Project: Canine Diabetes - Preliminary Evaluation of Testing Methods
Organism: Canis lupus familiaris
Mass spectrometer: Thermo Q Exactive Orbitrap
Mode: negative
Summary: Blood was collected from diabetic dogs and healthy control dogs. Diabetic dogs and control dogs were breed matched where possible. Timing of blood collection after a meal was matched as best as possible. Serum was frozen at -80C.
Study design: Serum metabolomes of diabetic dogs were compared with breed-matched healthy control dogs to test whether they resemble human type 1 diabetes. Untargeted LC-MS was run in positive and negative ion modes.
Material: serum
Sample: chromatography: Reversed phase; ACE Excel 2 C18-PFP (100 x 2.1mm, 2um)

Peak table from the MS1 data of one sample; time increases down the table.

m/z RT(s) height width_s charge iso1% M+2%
189.053 3 1.8e5 1 - - -
187.037 3 1.7e5 1 - - -
202.059 3 1.7e5 1 - - -
186.053 3 1.6e5 1 - - -
177.053 3 1.5e5 1 - - -
82.041 3 1.5e5 1 - - -
227.055 3 1.5e5 1 - - -
194.030 3 1.4e5 1 - - -
178.037 3 1.4e5 1 - - -
189.064 3 1.3e5 1 - - -
201.064 3 1.3e5 1 - - -
217.059 3 1.3e5 1 - - -
218.042 3 1.3e5 1 - - -
198.053 3 1.3e5 1 - - -
176.022 3 1.2e5 1 - - -
78.918 3 1.2e5 1 - - -
163.027 3 1.2e5 1 - - -
80.916 3 1.2e5 1 - - -
212.044 3 1.1e5 1 - - -
236.065 3 1.1e5 1 - - -
214.059 3 1.0e5 1 - - -
200.033 3 1.0e5 1 - - -
201.053 3 1.0e5 1 - - -
213.064 3 1.0e5 1 - - -
205.048 3 9.9e4 1 - - -
228.039 3 9.8e4 1 - - -
214.048 3 9.7e4 1 - - -
226.060 3 9.6e4 1 - - -
203.032 3 9.5e4 1 - - -
215.044 3 9.5e4 1 - - -
110.047 3 9.3e4 1 - - -
220.070 3 9.1e4 1 - - -
171.068 3 8.5e4 1 - - -
109.041 3 5.4e5 2 - - -
134.895 3 4.6e5 1 - - -
84.951 3 4.2e5 1 - - -
163.898 3 3.7e5 1 - - -
119.908 3 3.1e5 1 - - -
828.576 3 2.6e5 1 - - -
92.025 3 2.6e5 3 - - -
